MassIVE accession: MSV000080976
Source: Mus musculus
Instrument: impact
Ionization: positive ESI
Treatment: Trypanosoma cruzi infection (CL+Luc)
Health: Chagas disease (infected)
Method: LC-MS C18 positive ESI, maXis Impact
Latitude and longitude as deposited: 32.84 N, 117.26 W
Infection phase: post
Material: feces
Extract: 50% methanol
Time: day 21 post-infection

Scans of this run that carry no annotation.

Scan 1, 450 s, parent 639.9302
major [> 40 %]: m/z 117.0957 / 175.1369 / 233.1795 / 449.2380 / 613.4084 / 613.9069 / 636.4214
moderate [10–40 %]: m/z 99.0861 / 103.0456 / 108.0909 / 131.0761 / 133.0908 / 157.1290 / 186.1283 / 255.1621 / 313.2006 / 333.1539 / 389.2508 / 391.1950 / 507.2794 / 565.3225 / 606.3988 / 606.8918 / 607.4099 / 614.4034 / 623.3605 / 636.9264 / 638.3823

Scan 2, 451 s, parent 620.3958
major [> 40 %]: m/z 620.3951
minor [≤ 10 %]: m/z 87.0508 / 99.0859 / 103.0452 / 115.0802 / 117.0965 / 131.0756 / 157.1092 / 175.1388 / 233.1802 / 255.1622 / 289.1311 / 313.2029 / 347.1695 / 371.2417 / 389.2538 / 405.2106 / 463.2528 / 521.2930 / 522.2993 / 540.0009 / 579.3334 / 584.3818 / 584.8895 / 591.3959 / 591.8970 / 592.3940 / 617.3624

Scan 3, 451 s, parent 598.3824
major [> 40 %]: m/z 598.3823
minor [≤ 10 %]: m/z 87.0507 / 99.0859 / 103.0442 / 108.0922 / 117.0959 / 118.0983 / 131.0748 / 175.1378 / 233.1770 / 303.1442 / 313.2051 / 361.1839 / 419.2261 / 477.2696 / 535.3086 / 562.3758 / 562.8553 / 563.3774 / 569.3795 / 569.8802 / 570.3794 / 593.3546

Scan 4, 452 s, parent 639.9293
major [> 40 %]: m/z 103.0449 / 117.0964 / 175.1377 / 233.1781 / 636.4191
moderate [10–40 %]: m/z 87.0498 / 99.0867 / 108.0904 / 131.0746 / 157.1092 / 157.1252 / 186.1284 / 207.1278 / 313.2013 / 331.2159 / 333.1541 / 371.2373 / 389.2576 / 391.1977 / 449.2384 / 507.2773 / 565.3181 / 606.3603 / 613.4135 / 613.9066 / 623.3698 / 636.9260 / 638.3780

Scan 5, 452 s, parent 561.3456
major [> 40 %]: m/z 561.3463
moderate [10–40 %]: m/z 131.0750 / 525.3349 / 525.8388
minor [≤ 10 %]: m/z 103.0820 / 117.0970 / 389.2200 / 447.2641 / 496.3315 / 496.8293 / 526.3385 / 526.8350 / 532.3439 / 532.8486 / 549.3273 / 558.3537 / 559.3578

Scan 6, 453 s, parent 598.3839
major [> 40 %]: m/z 598.3826
minor [≤ 10 %]: m/z 81.0354 / 87.0501 / 99.0849 / 103.0437 / 108.0925 / 115.0796 / 117.0964 / 131.0745 / 157.1100 / 175.1389 / 233.1787 / 361.1848 / 419.2253 / 420.2287 / 477.2674 / 535.3109 / 562.3678 / 569.3800 / 569.8768 / 593.3556 / 594.3549 / 595.4474 / 596.4586 / 596.8756

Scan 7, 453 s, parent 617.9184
major [> 40 %]: m/z 99.0846 / 103.0447 / 117.0955 / 131.0761 / 175.1365 / 233.1774 / 347.1722 / 405.2123 / 591.3937 / 591.8962 / 614.4030 / 616.3517
moderate [10–40 %]: m/z 87.0496 / 115.0814 / 147.0711 / 157.1272 / 186.1248 / 255.1615 / 289.1275 / 313.2043 / 389.2502 / 463.2622 / 464.2607 / 521.2838 / 579.3422 / 584.3851 / 584.8563 / 614.9075

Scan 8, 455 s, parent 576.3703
major [> 40 %]: m/z 576.3690
minor [≤ 10 %]: m/z 99.0843 / 103.0426 / 115.0828 / 117.0959 / 131.0751 / 157.1276 / 175.1371 / 176.1382 / 217.1948 / 276.0692 / 313.2060 / 317.1600 / 371.2403 / 375.2010 / 433.2439 / 434.2493 / 447.2988 / 491.2839 / 540.3493 / 547.3636 / 547.8738 / 548.3609 / 549.3338 / 550.3256 / 572.8443 / 573.3467 / 574.3717

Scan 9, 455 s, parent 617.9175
major [> 40 %]: m/z 103.0452 / 131.0758 / 133.0916 / 175.1379 / 313.2065 / 405.2168 / 521.2965 / 591.3983 / 591.8893 / 614.4124 / 614.9135 / 615.4116
moderate [10–40 %]: m/z 87.0496 / 108.0911 / 117.0951 / 118.1006 / 137.1105 / 163.1009 / 231.0973 / 233.1784 / 289.1320 / 347.1743 / 389.2467 / 487.3307 / 540.0138 / 579.3313 / 584.8844 / 592.3946

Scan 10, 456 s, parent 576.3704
major [> 40 %]: m/z 576.3706
minor [≤ 10 %]: m/z 87.0498 / 99.0846 / 103.0441 / 115.0816 / 117.0959 / 131.0750 / 157.1298 / 175.1390 / 233.1772 / 235.2095 / 291.2255 / 313.2010 / 317.1584 / 375.2028 / 389.2549 / 433.2386 / 447.2879 / 491.2867 / 540.3566 / 541.3493 / 545.3665 / 547.3711 / 547.8722 / 549.3227 / 573.3419 / 573.6946 / 574.3589

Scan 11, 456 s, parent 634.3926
major [> 40 %]: m/z 634.3932
moderate [10–40 %]: m/z 131.0749 / 598.3824 / 598.8868
minor [≤ 10 %]: m/z 103.0431 / 103.0796 / 115.0806 / 117.0959 / 175.1387 / 205.1095 / 247.1580 / 255.1625 / 303.1445 / 313.1999 / 333.1582 / 361.1883 / 391.1964 / 403.2321 / 419.2261 / 449.2500 / 565.3171 / 569.3871 / 599.3854 / 599.8862 / 605.8950 / 631.3923 / 631.8848 / 632.3821

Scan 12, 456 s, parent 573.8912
major [> 40 %]: m/z 89.0631 / 103.0426 / 117.0954 / 131.0749 / 133.0897 / 175.1362 / 433.2511 / 491.2861 / 547.3652 / 547.8748 / 549.3209 / 570.3837 / 571.3896
moderate [10–40 %]: m/z 115.0803 / 161.0875 / 177.1160 / 233.1794 / 253.2215 / 313.1942 / 317.1573 / 331.2163 / 375.2044 / 390.2552 / 513.6852 / 548.3729 / 570.8888 / 572.3463

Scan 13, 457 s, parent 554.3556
major [> 40 %]: m/z 554.3564
minor [≤ 10 %]: m/z 87.0502 / 99.0850 / 103.0798 / 117.0612 / 117.0956 / 131.0762 / 157.1233 / 175.1371 / 201.1019 / 234.1827 / 331.1760 / 331.2091 / 389.2160 / 389.2542 / 447.2581 / 448.2630 / 505.2977 / 518.3421 / 525.3557 / 525.8566 / 526.3528 / 551.3625 / 551.6832 / 552.0129

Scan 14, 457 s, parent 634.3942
major [> 40 %]: m/z 634.3944
moderate [10–40 %]: m/z 131.0751 / 598.3837 / 598.8851
minor [≤ 10 %]: m/z 59.0565 / 103.0446 / 103.0807 / 117.0930 / 132.0777 / 175.1403 / 189.1180 / 247.1594 / 327.1799 / 361.1836 / 386.2290 / 403.2348 / 461.2736 / 569.3718 / 569.8801 / 599.3874 / 599.8812 / 605.3817 / 631.3818 / 631.8827 / 632.4020

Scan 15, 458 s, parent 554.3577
major [> 40 %]: m/z 554.3564
minor [≤ 10 %]: m/z 89.0643 / 117.0597 / 117.0967 / 131.0734 / 133.0928 / 157.1262 / 175.1027 / 175.1393 / 229.1179 / 255.1647 / 313.1717 / 313.2012 / 331.1749 / 331.2169 / 389.2166 / 390.2236 / 403.2351 / 429.2903 / 447.2645 / 505.3016 / 506.3075 / 518.3416 / 518.8333 / 519.3136 / 525.3541 / 525.8536 / 526.3575

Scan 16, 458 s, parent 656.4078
major [> 40 %]: m/z 656.4062
moderate [10–40 %]: m/z 131.0756 / 620.3973 / 620.8994
minor [≤ 10 %]: m/z 87.0492 / 103.0807 / 117.0965 / 133.0913 / 175.1377 / 189.1147 / 193.1186 / 259.1398 / 290.1827 / 314.2007 / 327.1790 / 345.1942 / 403.2356 / 405.2116 / 461.2762 / 493.2709 / 591.3809 / 621.4000 / 621.9045 / 622.3975 / 627.3975 / 653.3906 / 653.9006 / 654.4015

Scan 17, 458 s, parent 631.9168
major [> 40 %]: m/z 131.0754 / 598.3835 / 598.8853
moderate [10–40 %]: m/z 103.0818 / 117.0957 / 599.3846 / 628.4019 / 628.8923
minor [≤ 10 %]: m/z 99.0869 / 103.0431 / 132.0772 / 175.1356 / 189.1185 / 345.1886 / 569.3760 / 569.8745 / 599.8917 / 605.3884 / 605.8981 / 629.3841

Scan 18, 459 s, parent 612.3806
major [> 40 %]: m/z 612.3798
moderate [10–40 %]: m/z 131.0753 / 576.3699 / 576.8705 / 577.3710
minor [≤ 10 %]: m/z 103.0428 / 103.0804 / 117.0955 / 133.0921 / 189.1182 / 247.1592 / 317.1596 / 327.1796 / 375.1985 / 403.2322 / 415.2531 / 433.2446 / 443.2581 / 521.2974 / 547.3575 / 547.8643 / 577.8686 / 583.3891 / 583.8771 / 609.3769 / 609.8746 / 610.3743

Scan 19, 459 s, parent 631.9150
major [> 40 %]: m/z 131.0750 / 598.3829 / 598.8850
moderate [10–40 %]: m/z 103.0822 / 117.0961 / 189.1176 / 599.3859 / 599.8892 / 628.3990 / 628.8894
minor [≤ 10 %]: m/z 115.0825 / 132.0803 / 175.1379 / 193.1159 / 313.2116 / 331.2083 / 361.1928 / 403.2369 / 569.3775 / 569.8806 / 592.3917 / 592.8951 / 605.3906 / 605.8836 / 629.3917

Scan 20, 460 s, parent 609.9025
major [> 40 %]: m/z 131.0745 / 576.3688 / 576.8717
moderate [10–40 %]: m/z 103.0804 / 577.3729 / 606.3923 / 606.8840
minor [≤ 10 %]: m/z 103.0456 / 115.0809 / 117.0929 / 189.1170 / 201.1060 / 327.1789 / 375.1993 / 433.2393 / 547.3596 / 570.3823 / 577.8784 / 583.3810 / 607.3666 / 607.3919 / 607.4553

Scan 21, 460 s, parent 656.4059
major [> 40 %]: m/z 656.4033
moderate [10–40 %]: m/z 131.0757 / 620.3923 / 620.8919
minor [≤ 10 %]: m/z 81.0367 / 103.0451 / 103.0818 / 115.0792 / 117.0964 / 173.1221 / 175.1350 / 189.1178 / 233.1788 / 247.1542 / 591.3946 / 615.9029 / 621.3945 / 621.8987 / 627.9163 / 653.3183 / 653.3672 / 653.4094 / 653.8754 / 653.9083 / 654.4153

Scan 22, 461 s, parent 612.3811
major [> 40 %]: m/z 612.3785
moderate [10–40 %]: m/z 131.0755 / 576.3682 / 576.8739
minor [≤ 10 %]: m/z 81.0384 / 103.0816 / 117.0956 / 132.0811 / 142.9430 / 189.1186 / 201.1013 / 345.1932 / 375.2029 / 443.2693 / 487.3272 / 491.2837 / 552.6931 / 553.3691 / 561.3666 / 577.3713 / 577.8661 / 583.3753 / 583.8795 / 609.2789 / 609.3500 / 609.8412 / 609.8718 / 610.3838

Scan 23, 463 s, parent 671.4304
major [> 40 %]: m/z 671.4305
minor [≤ 10 %]: m/z 87.0501 / 103.0452 / 115.0813 / 117.0958 / 131.0753 / 157.1287 / 158.0806 / 175.1368 / 186.1290 / 207.1295 / 233.1793 / 255.1606 / 313.2039 / 331.2146 / 333.1569 / 348.2885 / 349.2942 / 371.2403 / 389.2524 / 391.1952 / 447.2919 / 449.2366 / 507.2780 / 565.3206 / 623.3632 / 642.4292 / 642.9235

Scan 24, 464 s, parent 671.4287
major [> 40 %]: m/z 671.4290
minor [≤ 10 %]: m/z 81.0365 / 87.0496 / 99.0846 / 103.0453 / 117.0957 / 131.0749 / 157.1089 / 175.1368 / 186.1276 / 233.1787 / 255.1598 / 275.1147 / 291.2192 / 313.1989 / 331.2131 / 333.1548 / 348.2895 / 389.2543 / 391.1984 / 447.2942 / 449.2380 / 507.2801 / 565.3281 / 623.3621 / 624.3665 / 642.4249 / 642.9233

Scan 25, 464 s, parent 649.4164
major [> 40 %]: m/z 649.4156
minor [≤ 10 %]: m/z 99.0860 / 103.0447 / 115.0818 / 117.0961 / 131.0762 / 157.1074 / 157.1283 / 175.1370 / 233.1788 / 289.1299 / 313.2033 / 331.2085 / 335.2589 / 347.1715 / 371.2408 / 389.2559 / 405.2136 / 447.3002 / 463.2555 / 487.3233 / 521.2927 / 579.3362 / 620.4157 / 620.9105 / 621.4180 / 637.3782 / 647.4351

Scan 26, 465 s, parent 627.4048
major [> 40 %]: m/z 627.4034
minor [≤ 10 %]: m/z 87.0502 / 103.0441 / 103.0813 / 115.0809 / 117.0965 / 131.0770 / 147.0698 / 157.1077 / 157.1283 / 175.1373 / 186.1306 / 233.1798 / 303.1425 / 313.2043 / 331.2086 / 335.1906 / 361.1853 / 389.2512 / 419.2303 / 477.2693 / 535.3104 / 536.3247 / 591.4017 / 593.3550 / 598.4031 / 598.8964 / 599.4041

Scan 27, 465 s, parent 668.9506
major [> 40 %]: m/z 117.0956 / 175.1371 / 233.1782 / 642.4261 / 642.9323 / 665.4445 / 665.9441
moderate [10–40 %]: m/z 99.0868 / 103.0447 / 131.0747 / 157.1106 / 186.1292 / 255.1611 / 291.2184 / 313.1980 / 333.1555 / 348.2919 / 371.2437 / 389.2495 / 391.1954 / 447.2968 / 449.2318 / 507.2814 / 565.3196 / 623.3683 / 635.3848 / 635.8984 / 643.4226

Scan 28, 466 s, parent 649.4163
major [> 40 %]: m/z 649.4158
minor [≤ 10 %]: m/z 81.0361 / 87.0484 / 99.0846 / 103.0444 / 108.0899 / 117.0967 / 118.0982 / 131.0755 / 175.1382 / 186.1285 / 233.1770 / 313.2025 / 331.2108 / 335.2572 / 347.1686 / 371.2465 / 389.2507 / 405.2113 / 463.2511 / 471.3863 / 521.2993 / 579.3311 / 620.4135 / 620.9128 / 621.4125 / 637.3784 / 638.3768

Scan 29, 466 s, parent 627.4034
major [> 40 %]: m/z 627.4026
minor [≤ 10 %]: m/z 87.0513 / 99.0865 / 103.0450 / 117.0957 / 131.0754 / 147.0693 / 157.1103 / 175.1376 / 186.1272 / 205.1111 / 233.1794 / 303.1444 / 313.2025 / 317.1818 / 361.1833 / 362.1890 / 389.2548 / 390.2545 / 419.2253 / 447.2919 / 477.2709 / 535.3087 / 593.3563 / 594.3461 / 598.3996 / 598.9029 / 599.4068

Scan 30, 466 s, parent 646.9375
major [> 40 %]: m/z 117.0963 / 175.1372 / 335.2585 / 620.4123 / 643.4297
moderate [10–40 %]: m/z 99.0854 / 103.0443 / 108.0910 / 115.0796 / 131.0747 / 157.1280 / 186.1273 / 233.1777 / 331.2262 / 332.2336 / 336.2649 / 347.1699 / 389.2491 / 405.2136 / 463.2530 / 471.3894 / 521.2935 / 579.3336 / 613.4060 / 620.9163 / 637.3779 / 643.9274 / 644.4390

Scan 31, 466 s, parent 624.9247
major [> 40 %]: m/z 117.0963 / 175.1389 / 598.3990 / 622.0292
moderate [10–40 %]: m/z 103.0441 / 131.0742 / 157.1064 / 157.1287 / 233.1786 / 303.1425 / 313.1972 / 361.1838 / 389.2593 / 419.2304 / 447.2936 / 477.2669 / 477.9896 / 535.3034 / 540.0063 / 591.3901 / 593.3488 / 598.9028 / 599.4020 / 621.4156 / 621.9142 / 622.4282 / 623.0283 / 623.3703

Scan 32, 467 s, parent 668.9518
major [> 40 %]: m/z 117.0962 / 131.0748 / 175.1374 / 665.4456
moderate [10–40 %]: m/z 87.0501 / 103.0441 / 115.0813 / 157.1078 / 163.1005 / 186.1275 / 233.1773 / 313.2049 / 331.2073 / 389.2538 / 391.1945 / 447.2955 / 449.2397 / 487.3227 / 507.2769 / 620.4159 / 623.3656 / 642.4316 / 642.9270 / 665.9420 / 666.4460 / 666.9423 / 667.3856
minor [≤ 10 %]: m/z 635.3983

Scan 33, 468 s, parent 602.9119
major [> 40 %]: m/z 103.0441 / 117.0968 / 175.1354 / 491.2812 / 549.3193 / 576.3907 / 599.4007 / 599.9002
moderate [10–40 %]: m/z 87.0511 / 99.0841 / 115.0802 / 157.1096 / 157.1268 / 161.0865 / 165.0935 / 233.1780 / 313.2004 / 317.1611 / 331.2149 / 375.1956 / 389.2488 / 433.2416 / 447.2949 / 487.3241 / 492.2854 / 543.3561 / 576.8861 / 601.3589

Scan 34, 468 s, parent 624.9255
major [> 40 %]: m/z 621.4165 / 622.0282
moderate [10–40 %]: m/z 103.0430 / 117.0953 / 131.0759 / 175.1377 / 263.2425 / 313.1999 / 361.1882 / 419.2306 / 477.2702 / 540.0110 / 593.3479 / 621.9236 / 622.4183 / 623.0353
minor [≤ 10 %]: m/z 87.0500 / 108.0921 / 157.1106 / 205.1141 / 233.1761 / 335.1920 / 389.2542 / 535.3163 / 545.3638 / 558.0175 / 598.4023 / 623.3792

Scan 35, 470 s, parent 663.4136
major [> 40 %]: m/z 663.4152
moderate [10–40 %]: m/z 131.0753 / 627.4026 / 627.9033
minor [≤ 10 %]: m/z 99.0875 / 103.0444 / 103.0810 / 117.0965 / 175.1357 / 189.1183 / 233.1816 / 247.1564 / 327.1830 / 335.2597 / 336.2630 / 348.2889 / 361.1873 / 389.2521 / 391.1997 / 403.2332 / 598.4014 / 628.4070 / 628.9102 / 634.4122 / 634.9095 / 660.4054 / 660.9037 / 661.4035

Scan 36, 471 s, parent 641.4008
major [> 40 %]: m/z 641.3993
moderate [10–40 %]: m/z 131.0754 / 605.3894 / 605.8922
minor [≤ 10 %]: m/z 99.0868 / 103.0439 / 103.0806 / 117.0960 / 132.0793 / 157.1271 / 175.1370 / 189.1147 / 193.1183 / 313.2018 / 331.2286 / 347.1703 / 405.2093 / 576.3887 / 579.3397 / 606.3919 / 606.9004 / 607.3583 / 612.4047 / 638.3851 / 638.8887 / 639.0395 / 639.4004 / 639.7075

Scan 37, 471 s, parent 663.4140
major [> 40 %]: m/z 663.4141
moderate [10–40 %]: m/z 131.0756 / 627.4028 / 627.9042
minor [≤ 10 %]: m/z 81.0365 / 103.0450 / 103.0812 / 117.0972 / 132.0788 / 157.1283 / 175.1382 / 189.1187 / 193.1196 / 233.1796 / 259.1389 / 335.2564 / 348.2908 / 385.2212 / 391.1974 / 419.2255 / 565.3214 / 628.4106 / 628.8986 / 634.4149 / 660.4110 / 660.9116 / 661.4054 / 661.4421

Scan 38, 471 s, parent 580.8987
major [> 40 %]: m/z 117.0967 / 389.2180 / 554.3751 / 554.8812
moderate [10–40 %]: m/z 99.0864 / 115.0811 / 117.0583 / 131.0787 / 145.0941 / 175.1005 / 175.1361 / 233.1780 / 255.1597 / 313.2022 / 331.1771 / 371.2425 / 389.2548 / 447.2577 / 505.2953 / 505.3462 / 516.3499 / 547.3633 / 555.3700 / 563.3477 / 577.3856 / 577.6931 / 577.8856 / 579.3227

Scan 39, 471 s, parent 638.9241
major [> 40 %]: m/z 131.0753 / 605.3904 / 605.8951
moderate [10–40 %]: m/z 103.0794 / 175.1365 / 189.1175 / 606.3922 / 635.4059
minor [≤ 10 %]: m/z 87.0492 / 103.0439 / 117.0940 / 157.1126 / 193.1180 / 313.2045 / 331.2289 / 375.2013 / 576.3794 / 599.3896 / 605.8292 / 606.8901 / 612.4031 / 612.8946 / 635.9047 / 636.3881 / 637.3848

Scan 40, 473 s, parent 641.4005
major [> 40 %]: m/z 641.4014
moderate [10–40 %]: m/z 131.0748 / 605.3898 / 605.8923
minor [≤ 10 %]: m/z 81.0384 / 86.1019 / 103.0441 / 103.0813 / 117.0957 / 132.0821 / 133.0909 / 175.1379 / 193.1132 / 327.1834 / 331.2337 / 335.2539 / 463.2562 / 487.3274 / 542.2485 / 576.3845 / 579.3325 / 606.4006 / 606.8946 / 612.3989 / 638.3829 / 638.9119 / 639.3969

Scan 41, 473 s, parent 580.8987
major [> 40 %]: m/z 117.0953 / 175.1376 / 331.1761 / 389.2190 / 447.2600 / 554.3745 / 554.8746
moderate [10–40 %]: m/z 117.0613 / 131.0755 / 157.1240 / 186.1294 / 233.1769 / 255.1565 / 313.2014 / 314.2034 / 331.2091 / 371.2430 / 505.2998 / 505.3384 / 506.3026 / 547.3703 / 547.8680 / 555.3932 / 563.3475 / 577.3924 / 577.6872 / 577.8901 / 579.3433

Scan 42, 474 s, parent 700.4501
major [> 40 %]: m/z 700.4511
minor [≤ 10 %]: m/z 81.0363 / 87.0509 / 103.0447 / 108.0913 / 117.0965 / 118.0983 / 131.0761 / 133.0907 / 147.0702 / 157.1279 / 175.1374 / 186.1278 / 233.1783 / 313.2036 / 331.2143 / 333.1522 / 389.2496 / 390.2611 / 391.1946 / 447.2980 / 449.2413 / 507.2821 / 565.3217 / 623.3621 / 671.4466 / 671.9551 / 681.4050

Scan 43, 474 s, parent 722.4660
major [> 40 %]: m/z 722.4639
minor [≤ 10 %]: m/z 87.0496 / 99.0859 / 103.0450 / 115.0798 / 117.0962 / 131.0759 / 157.1073 / 175.1373 / 186.1288 / 233.1801 / 255.1600 / 313.2029 / 319.1395 / 331.2141 / 371.2483 / 377.1797 / 389.2574 / 429.2812 / 435.2203 / 447.3000 / 493.2692 / 551.3027 / 609.3456 / 667.3933 / 668.4022 / 693.4572 / 693.9623

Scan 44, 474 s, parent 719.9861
major [> 40 %]: m/z 117.0959 / 175.1377 / 233.1789 / 667.3882 / 716.4769
moderate [10–40 %]: m/z 87.0495 / 99.0861 / 103.0442 / 115.0790 / 131.0723 / 157.1079 / 157.1263 / 180.0921 / 186.1296 / 255.1613 / 291.2213 / 306.2847 / 319.1426 / 331.2165 / 377.1796 / 389.2492 / 435.2210 / 493.2643 / 551.3069 / 609.3474 / 693.4645 / 716.9825 / 717.4882

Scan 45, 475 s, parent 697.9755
major [> 40 %]: m/z 117.0957 / 175.1367 / 694.4651
moderate [10–40 %]: m/z 81.0384 / 87.0505 / 99.0863 / 103.0436 / 108.0903 / 131.0751 / 157.1094 / 186.1311 / 233.1791 / 235.1200 / 313.2012 / 333.1531 / 389.2545 / 391.1950 / 449.2430 / 450.2391 / 507.2786 / 565.3196 / 623.3654 / 671.4478 / 671.9446 / 681.4069 / 682.4071 / 694.9666 / 696.4254

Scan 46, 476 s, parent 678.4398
major [> 40 %]: m/z 678.4375
minor [≤ 10 %]: m/z 81.0387 / 87.0503 / 99.0876 / 103.0445 / 108.0924 / 117.0963 / 131.0753 / 175.1386 / 186.1286 / 191.0957 / 233.1796 / 313.2029 / 347.1741 / 371.2475 / 389.2548 / 405.2146 / 447.2981 / 463.2506 / 505.3415 / 521.3005 / 563.3764 / 579.3418 / 637.3759 / 638.3812 / 642.4260 / 649.4361 / 649.9421

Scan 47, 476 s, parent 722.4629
major [> 40 %]: m/z 722.4641
minor [≤ 10 %]: m/z 87.0502 / 103.0440 / 108.0914 / 115.0819 / 117.0954 / 131.0749 / 157.1087 / 157.1271 / 175.1385 / 180.0916 / 186.1276 / 233.1782 / 255.1594 / 313.2012 / 319.1339 / 371.2421 / 377.1843 / 389.2564 / 435.2215 / 447.2900 / 493.2654 / 494.2626 / 551.3067 / 609.3553 / 667.3881 / 693.4573 / 693.9655

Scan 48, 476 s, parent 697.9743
major [> 40 %]: m/z 117.0965 / 175.1375 / 694.4630
moderate [10–40 %]: m/z 99.0856 / 103.0440 / 108.0917 / 115.0806 / 131.0756 / 157.1099 / 157.1251 / 186.1281 / 233.1793 / 313.1996 / 331.2109 / 333.1533 / 367.1976 / 389.2522 / 391.1978 / 449.2383 / 507.2828 / 565.3173 / 623.3615 / 671.4460 / 671.9529 / 681.4028 / 693.9644 / 694.9644 / 695.4713

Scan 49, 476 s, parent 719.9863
major [> 40 %]: m/z 117.0961 / 175.1384 / 716.4802 / 716.9719
moderate [10–40 %]: m/z 87.0497 / 103.0446 / 115.0812 / 131.0761 / 157.1068 / 157.1270 / 186.1268 / 233.1788 / 306.2821 / 313.1995 / 319.1390 / 331.2132 / 377.1815 / 389.2496 / 435.2226 / 493.2581 / 551.3030 / 609.3460 / 667.3875 / 686.4167 / 693.4630 / 693.9579 / 715.9713 / 717.4716

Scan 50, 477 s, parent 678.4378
major [> 40 %]: m/z 678.4374
minor [≤ 10 %]: m/z 87.0510 / 99.0852 / 103.0440 / 117.0954 / 118.1007 / 131.0762 / 157.1266 / 175.1374 / 186.1315 / 233.1773 / 255.1570 / 289.1308 / 313.2037 / 331.2145 / 347.1728 / 367.1992 / 371.2449 / 389.2590 / 405.2102 / 447.2948 / 463.2535 / 464.2579 / 521.2927 / 579.3384 / 637.3812 / 649.4342 / 649.9406

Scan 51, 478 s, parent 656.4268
major [> 40 %]: m/z 656.4238
minor [≤ 10 %]: m/z 99.0865 / 103.0435 / 117.0965 / 131.0748 / 157.1093 / 157.1281 / 175.1384 / 186.1291 / 205.1073 / 233.1797 / 255.1552 / 313.1991 / 331.2146 / 361.1856 / 389.2556 / 419.2235 / 477.2684 / 505.3295 / 535.3028 / 593.3519 / 594.3600 / 627.4235 / 627.9219 / 651.3886 / 653.3984 / 654.4102 / 654.9125
